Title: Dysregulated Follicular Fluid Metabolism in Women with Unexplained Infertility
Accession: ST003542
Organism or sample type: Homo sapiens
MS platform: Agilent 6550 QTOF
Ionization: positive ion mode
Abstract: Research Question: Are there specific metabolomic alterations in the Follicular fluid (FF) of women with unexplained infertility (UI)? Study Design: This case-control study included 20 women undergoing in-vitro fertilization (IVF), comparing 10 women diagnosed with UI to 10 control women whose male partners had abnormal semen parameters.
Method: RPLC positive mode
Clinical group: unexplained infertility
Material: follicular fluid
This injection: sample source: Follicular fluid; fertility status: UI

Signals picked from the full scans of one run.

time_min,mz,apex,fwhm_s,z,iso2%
5.25,129.033,2.5e3,91,-,-
5.25,183.114,2.4e3,25,-,-
5.25,371.199,2.1e3,24,-,-
5.25,172.005,2.1e3,74,-,-
5.31,390.243,1.4e4,34,1,-
5.31,178.120,1.3e4,53,-,-
5.31,125.095,1.2e4,13,-,-
5.31,127.021,1.0e4,25,-,-
5.31,402.230,1.0e4,13,-,-
5.31,271.148,1.0e4,34,1,-
5.31,216.192,9.9e3,16,-,-
5.31,186.109,8.4e3,13,-,-
5.31,113.057,6.3e3,201,-,-
5.31,407.184,6.1e3,13,-,-
5.31,317.117,5.9e3,16,-,-
5.31,153.088,5.9e3,79,-,-
5.31,219.098,5.4e3,20,-,-
5.31,315.221,5.1e3,40,-,-
5.31,226.141,4.9e3,16,-,-
5.31,149.130,4.8e3,57,-,-
5.31,302.227,4.8e3,18,-,-
5.31,299.182,4.4e3,44,-,-
5.31,233.113,4.4e3,31,-,-
5.31,209.114,4.1e3,42,-,-
5.31,180.171,4.0e3,16,-,-
5.31,307.150,3.9e3,44,-,-
5.31,352.207,3.8e3,21,-,-
5.31,269.170,3.8e3,53,-,-
5.31,200.162,3.8e3,31,-,-
5.31,257.169,3.6e3,27,-,-
5.31,229.118,3.3e3,31,-,-
5.31,175.145,3.0e3,36,-,-
5.31,177.033,2.9e3,28,-,-
5.31,383.199,2.8e3,28,-,-
5.31,394.274,2.8e3,13,-,-
5.31,277.175,2.5e3,42,-,-
5.31,309.163,2.5e3,24,-,-
5.31,168.071,2.4e3,25,-,-
5.31,367.201,2.3e3,20,-,-
5.31,242.171,2.1e3,17,-,-
5.31,189.123,2.0e3,16,-,-
5.36,128.105,1.7e4,24,-,-
5.36,179.103,1.7e4,46,-,-
5.36,281.191,1.2e4,17,-,-
5.36,184.166,1.2e4,24,-,-
5.36,139.109,9.5e3,92,-,-
5.36,369.182,7.3e3,28,-,-
5.36,270.057,6.8e3,24,-,-
5.36,284.181,6.7e3,20,-,-
5.36,212.126,5.9e3,24,-,-
5.36,193.120,5.9e3,90,-,-
5.36,137.058,5.7e3,112,-,-
5.36,208.166,5.1e3,26,-,-
5.36,177.124,4.8e3,130,-,-
5.36,115.073,4.7e3,31,-,-
5.36,179.139,4.3e3,27,-,-
5.36,313.200,3.7e3,31,-,-
5.36,325.194,3.7e3,27,-,-
5.36,266.170,3.4e3,30,-,-
5.36,249.145,3.4e3,69,-,-
5.36,372.160,3.3e3,13,-,-
5.36,331.223,3.0e3,31,-,-
5.36,181.156,3.0e3,28,-,-
5.36,381.185,2.8e3,66,-,-
5.36,163.145,2.5e3,45,-,-
5.36,219.173,2.4e3,47,-,-
5.36,369.220,2.3e3,47,-,-
5.36,362.247,2.3e3,38,-,-
5.36,296.180,2.3e3,34,-,-
5.36,203.138,2.1e3,20,-,-
5.36,329.132,2.1e3,17,-,-
5.36,339.139,2.0e3,16,-,-
5.41,214.104,1.8e4,16,1,-
5.41,231.131,1.7e4,16,-,-
5.41,216.119,1.7e4,14,-,-
5.41,285.199,1.6e4,16,-,-
5.41,236.085,1.5e4,16,-,-
5.41,333.148,1.4e4,17,-,-
5.41,423.198,9.0e3,14,-,-
5.41,312.198,8.3e3,13,-,-
5.41,214.176,8.0e3,20,-,-
5.41,198.182,7.8e3,30,-,-
5.41,258.202,6.3e3,17,-,-
5.41,205.119,6.1e3,41,-,-
5.41,332.237,4.1e3,24,-,-
5.41,183.098,3.9e3,103,-,-
5.41,245.144,3.4e3,14,-,-
5.41,363.171,3.2e3,14,-,-
5.41,293.170,3.0e3,35,-,-
5.41,263.124,2.2e3,42,-,-
5.41,288.212,2.2e3,42,-,-
5.46,684.165,7.0e3,13,-,-
5.46,682.168,5.9e3,13,-,-
5.46,183.077,5.8e3,34,-,-
5.46,134.967,4.5e3,391,-,-
5.46,263.064,2.6e3,16,-,-
5.53,265.185,1.0e4,16,-,-
5.53,533.299,1.0e4,26,1,-
5.53,356.257,6.4e3,16,-,-
5.53,230.069,6.3e3,22,-,-
5.53,342.243,6.2e3,20,-,-
5.53,331.132,6.0e3,13,-,-
5.53,227.124,5.3e3,60,-,-
5.53,260.077,4.5e3,13,-,-
5.53,177.042,4.1e3,16,-,-
5.53,171.078,3.3e3,13,-,-
5.53,232.068,2.2e3,16,-,-
5.58,129.066,1.5e4,19,-,-
5.58,331.168,1.4e4,16,-,-
5.58,154.074,1.4e4,19,-,-
5.58,166.040,1.4e4,19,-,-
5.58,151.029,1.2e4,13,-,-
5.58,152.063,1.1e4,16,-,-
5.58,309.126,1.0e4,26,-,-
5.58,167.041,1.0e4,13,-,-
5.58,116.059,9.2e3,19,-,-
5.58,141.008,8.4e3,19,-,-
5.58,278.207,6.6e3,29,-,-
5.58,231.166,6.6e3,16,-,-
5.58,143.083,5.5e3,23,-,-
5.58,130.074,4.9e3,16,-,-
5.58,102.045,4.7e3,39,-,-
5.58,142.075,3.9e3,20,-,-
5.58,295.205,3.2e3,13,-,-
5.58,196.101,3.1e3,51,-,-
5.58,315.172,3.1e3,28,-,-
5.58,157.084,3.0e3,13,-,-
5.58,283.179,2.7e3,21,-,-
5.58,174.182,2.6e3,28,-,-
5.58,172.085,2.5e3,13,-,-
5.58,203.050,2.3e3,22,-,-
5.62,299.215,1.7e4,16,-,-
5.62,229.140,1.5e4,25,-,-
5.62,197.114,1.5e4,22,1,-
5.62,342.209,1.4e4,22,1,-
5.62,306.187,1.2e4,20,-,-
5.62,474.227,1.0e4,16,-,-
5.62,168.136,6.1e3,33,-,-
5.62,271.179,5.8e3,16,-,-
5.62,274.195,5.3e3,34,-,-
5.62,296.201,5.2e3,16,-,-
5.62,505.305,4.5e3,32,-,-
5.62,147.077,4.4e3,103,-,-
5.62,121.026,2.8e3,66,-,-
5.62,253.178,2.6e3,23,-,-
5.62,157.015,2.3e3,266,-,-
5.68,167.067,1.4e4,48,-,-
5.68,302.134,1.2e4,53,-,-
5.68,341.212,1.2e4,13,-,-
5.68,120.055,8.7e3,15,-,-
5.68,300.177,8.6e3,28,-,-
5.68,507.245,5.7e3,22,1,-
5.68,431.201,5.1e3,38,-,-
5.68,451.210,4.5e3,11,-,-
5.68,137.130,3.9e3,126,-,-
5.68,320.201,3.1e3,20,-,-
5.68,541.341,2.6e3,20,-,-
5.68,430.260,2.6e3,13,-,-
5.68,457.320,2.3e3,20,-,-
5.68,120.084,2.1e3,28,-,-
5.68,450.226,2.1e3,18,-,-
5.72,251.124,1.8e4,32,1,-
5.72,250.169,1.6e4,18,2,-
5.72,325.216,1.4e4,15,-,-
5.72,383.145,1.4e4,15,-,-
5.72,499.331,1.1e4,22,1,-
5.72,308.182,1.0e4,22,-,-
5.72,233.171,8.2e3,15,-,-
5.72,228.191,7.9e3,65,-,-
5.72,467.221,7.2e3,19,-,-
5.72,377.175,3.5e3,13,-,-
5.72,324.174,3.3e3,31,-,-
5.72,370.274,2.6e3,13,-,-
5.72,185.092,2.3e3,25,-,-
5.72,461.097,2.1e3,15,-,-
5.80,290.228,1.5e4,19,1,-
5.80,174.088,1.4e4,15,-,-
5.80,171.146,1.1e4,19,-,-
5.80,472.268,1.1e4,16,-,-
5.80,173.093,8.2e3,19,-,-
5.80,621.343,6.8e3,19,-,-
5.80,158.070,6.3e3,22,-,-
5.80,428.248,6.2e3,29,1,-
5.80,216.134,5.8e3,26,-,-
5.80,157.064,5.2e3,22,-,-
5.80,251.173,5.2e3,16,-,-
5.80,115.073,4.9e3,41,-,-
5.80,144.055,4.5e3,28,-,-
5.80,385.144,4.5e3,12,-,-
5.80,193.154,4.5e3,92,-,-
5.80,144.079,3.8e3,23,-,-
5.80,145.047,3.2e3,19,-,-
5.80,298.197,3.2e3,29,-,-
5.80,203.104,3.2e3,29,-,-
5.80,201.124,2.7e3,67,-,-
5.84,369.164,1.5e4,31,1,-
5.84,425.131,1.5e4,22,-,-
5.84,501.346,1.4e4,23,1,-
5.84,355.227,1.3e4,12,-,-
5.84,193.135,1.1e4,19,-,-
